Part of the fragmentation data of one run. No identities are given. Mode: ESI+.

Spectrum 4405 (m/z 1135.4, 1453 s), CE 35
m/z	I
758.4	0.868
917.6	0.169
1100.1	1.000

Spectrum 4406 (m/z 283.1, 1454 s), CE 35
m/z	I
182.1	0.979
237.2	0.509
265.1	1.000

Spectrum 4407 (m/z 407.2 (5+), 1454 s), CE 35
m/z	I
400.6	1.000
442.8	0.298
447.1	0.571
1888.0	0.375
1963.6	0.439
1966.2	0.728
1969.8	0.250
1972.9	0.912
1980.6	0.652
1988.7	0.267

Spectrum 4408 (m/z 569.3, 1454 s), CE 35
m/z	I
226.1	0.064
356.1	0.029
373.3	0.698
394.2	0.033
422.4	0.144
470.4	1.000
528.8	0.026
551.0	0.057
551.6	0.074
552.4	0.122

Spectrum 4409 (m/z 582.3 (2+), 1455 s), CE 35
m/z	I
203.1	0.318
522.9	0.446
564.5	1.000
573.4	0.490
600.5	0.396
681.4	0.278
837.2	0.483
871.4	0.449
953.7	0.848
955.0	0.266

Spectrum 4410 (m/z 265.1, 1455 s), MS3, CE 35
m/z	I
74.0	0.116
78.8	0.051
113.0	0.075
169.0	0.058
182.1	0.511
219.0	0.930
221.2	0.117
222.0	0.457
237.1	1.000
247.2	0.406

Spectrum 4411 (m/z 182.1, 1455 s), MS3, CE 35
m/z	I
136.1	0.144
165.0	1.000

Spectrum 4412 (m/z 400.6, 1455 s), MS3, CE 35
m/z	I
199.2	0.284
232.3	0.935
282.2	0.274
284.1	1.000
345.4	0.775
347.3	0.173
347.9	0.409
348.9	0.481
358.1	0.193
386.4	0.285

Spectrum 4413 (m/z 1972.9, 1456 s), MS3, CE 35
m/z	I
1829.8	0.460
1878.0	0.753
1902.0	0.377
1913.3	1.000
1924.7	0.262
1947.1	0.352
1957.0	0.266
1960.5	0.252
1963.5	0.287
1969.3	0.459

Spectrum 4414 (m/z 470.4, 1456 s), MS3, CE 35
m/z	I
153.3	0.105
213.0	0.077
240.2	0.091
258.1	0.465
323.3	0.427
356.4	0.124
373.2	1.000
424.5	0.321

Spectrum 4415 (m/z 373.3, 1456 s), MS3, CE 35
m/z	I
209.0	0.077
226.0	1.000
257.8	0.024
276.1	0.084
355.3	0.279
356.1	0.246

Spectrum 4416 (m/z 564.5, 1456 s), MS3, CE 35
m/z	I
337.1	0.152
344.6	0.471
542.3	1.000
556.0	0.577

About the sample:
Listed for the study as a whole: food metagenome, blank sample
MS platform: LTQ-FT (Thermo Fisher Scientific)
Sample: organism: food metagenome; food: Pork hum
Study: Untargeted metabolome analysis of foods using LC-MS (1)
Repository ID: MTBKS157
